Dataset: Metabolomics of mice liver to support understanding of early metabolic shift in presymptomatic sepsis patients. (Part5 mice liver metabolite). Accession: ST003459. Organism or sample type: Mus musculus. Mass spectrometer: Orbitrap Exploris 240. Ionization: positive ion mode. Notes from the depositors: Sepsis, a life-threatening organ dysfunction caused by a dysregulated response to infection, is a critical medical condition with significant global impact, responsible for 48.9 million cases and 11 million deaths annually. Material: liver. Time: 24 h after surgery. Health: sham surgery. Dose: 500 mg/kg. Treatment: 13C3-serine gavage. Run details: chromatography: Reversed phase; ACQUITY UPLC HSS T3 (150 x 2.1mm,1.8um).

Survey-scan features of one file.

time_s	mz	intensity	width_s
362	705.446	3.7e5	3
362	553.801	3.5e5	3
362	491.640	3.2e5	3
362	450.218	2.0e5	3
362	314.160	1.6e5	2
362	293.117	1.3e5	3
362	634.342	1.1e5	3
363	581.844	8.7e5	3
363	313.186	3.6e5	4
363	257.093	2.9e5	3
363	472.633	2.1e5	3
363	292.133	1.9e5	3
363	368.703	1.9e5	3
363	104.053	1.8e5	3
363	553.298	1.6e5	3
363	363.170	1.4e5	3
363	208.133	1.4e5	7
363	330.213	1.2e5	5
364	502.786	4.6e5	3
364	616.355	3.7e5	3
364	771.154	3.3e5	3
364	770.903	2.1e5	3
364	466.022	2.0e5	3
364	538.213	1.9e5	3
364	347.145	1.4e5	3
364	456.767	1.3e5	3
364	462.518	1.1e5	3
364	218.085	9.7e4	3
364	606.877	7.3e5	3
364	404.920	3.7e5	2
364	621.028	2.7e5	3
364	466.273	2.4e5	3
364	462.770	1.3e5	3
364	535.802	1.1e5	3
365	423.001	7.5e5	3
365	478.625	6.7e5	3
365	302.219	6.2e5	3
365	302.111	3.2e5	3
365	717.433	3.0e5	3
365	572.313	2.3e5	3
365	435.271	2.2e5	3
365	374.182	1.9e5	3
365	157.083	1.8e5	6
365	361.208	1.3e5	3
365	605.693	1.2e5	3
365	502.766	1.1e5	3
366	511.250	7.7e5	3
366	406.901	7.6e5	3
366	69.045	5.9e5	112
366	447.738	3.6e5	3
366	320.164	3.0e5	3
366	614.343	2.8e5	3
366	350.217	2.4e5	3
366	527.218	2.3e5	3
366	436.733	2.3e5	3
366	354.889	2.2e5	3
366	336.159	2.0e5	3
366	407.265	2.0e5	3
366	449.258	1.8e5	3
366	328.160	1.4e5	3
366	599.390	8.2e5	3
366	294.145	7.7e5	3
366	587.345	4.9e5	3
366	544.280	2.9e5	3
366	441.011	2.1e5	3
366	710.398	1.8e5	3
366	304.187	1.7e5	4
366	332.218	1.6e5	4
366	507.245	1.6e5	3
366	595.991	1.1e5	3
367	676.358	8.4e5	3
367	80.049	5.8e5	85
367	383.222	5.7e5	3
367	359.265	4.2e5	3
367	135.102	3.1e5	7
367	427.257	2.9e5	3
367	117.091	2.4e5	8
367	388.254	2.3e5	3
367	326.168	2.2e5	3
367	497.277	1.7e5	3
367	95.085	1.5e5	7
367	316.127	9.5e4	3
368	601.331	7.7e5	3
368	225.121	6.8e5	5
368	393.221	5.4e5	2
368	396.213	4.4e5	3
368	223.108	4.2e5	3
368	222.149	3.6e5	3
368	113.096	3.2e5	5
368	313.186	3.0e5	3
368	254.094	2.7e5	4
368	158.118	2.5e5	5
368	466.266	2.5e5	3
368	237.106	2.3e5	3
368	290.171	1.9e5	10
368	458.309	1.9e5	3
368	348.177	1.7e5	2
368	115.075	1.6e5	4
368	177.112	1.5e5	5
368	477.590	1.5e5	2
368	445.636	1.4e5	7
368	322.176	1.3e5	3
368	507.309	1.1e5	3
368	670.020	1.1e5	3
368	235.111	1.1e6	3
368	401.251	9.6e5	3
368	638.357	6.6e5	3
368	203.139	4.2e5	3
368	276.134	3.3e5	3
368	395.732	3.1e5	3
368	414.236	1.8e5	3
368	563.797	1.2e5	3
368	391.236	1.1e5	4
369	525.272	9.4e5	3
369	690.387	8.7e5	3
369	199.058	7.6e5	5
369	474.292	5.7e5	3
369	677.390	4.3e5	3
369	227.079	4.0e5	3
369	314.181	3.9e5	3
369	297.154	3.6e5	3
369	508.544	2.6e5	3
369	352.187	2.4e5	3
369	920.178	2.0e5	3
369	669.147	1.6e5	3
369	282.170	1.5e5	4
369	508.273	1.5e5	4
369	598.016	1.3e5	3
370	253.152	6.8e5	3
370	552.711	5.7e5	3
370	691.138	5.5e5	3
370	392.904	5.3e5	3
370	552.510	5.2e5	3
370	552.911	4.8e5	3
370	553.112	2.6e5	3
370	508.295	2.5e5	3
370	72.081	2.0e5	3
370	130.086	1.8e5	5
370	400.201	1.8e5	3
370	336.232	1.8e5	3
370	179.128	1.4e5	3
370	185.165	1.1e5	2
370	515.748	1.0e5	3
370	415.748	9.1e5	3
370	368.229	6.6e5	3
370	328.732	6.0e5	3
370	247.165	5.9e5	3
370	532.061	3.7e5	3
370	302.219	3.5e5	3
370	712.395	2.9e5	3
370	312.153	2.5e5	3
370	465.798	2.4e5	3
370	554.797	2.3e5	3
370	570.316	2.0e5	3
370	487.324	1.6e5	3
370	715.404	1.6e5	2
370	370.200	1.5e5	3
370	645.367	1.4e5	3
370	755.901	1.3e5	3
370	701.380	1.0e5	3
371	192.069	5.1e5	3
371	144.066	4.5e5	3
371	209.138	3.8e5	3
371	434.256	2.3e5	3
371	150.058	1.5e5	3
371	345.213	1.3e5	5
371	445.970	1.0e5	6
371	201.123	9.9e4	6
371	87.044	9.6e4	33
372	166.086	7.9e5	3
372	594.846	6.7e5	3
372	259.105	4.4e5	3
372	289.116	3.3e5	4
372	410.719	3.1e5	2
372	374.872	2.7e5	3
372	296.158	2.6e5	3
372	649.347	2.3e5	3
372	635.691	2.1e5	3
372	671.373	1.6e5	3
372	579.799	1.5e5	3
372	611.311	1.5e5	3
372	551.294	1.1e5	3
372	473.761	6.0e5	3
372	274.176	3.1e5	3
372	593.344	2.4e5	3
372	168.099	2.0e5	2
372	462.890	1.9e5	3
372	605.837	1.4e5	4
372	171.114	1.3e5	4
372	254.094	1.1e5	5
373	599.390	9.6e5	3
373	456.282	7.7e5	3
373	371.716	7.4e5	3
373	300.700	6.7e5	3
373	616.855	6.6e5	3
373	316.176	5.8e5	3
373	408.740	4.2e5	3
373	472.324	3.1e5	3
373	669.373	2.4e5	3
373	472.240	2.4e5	3
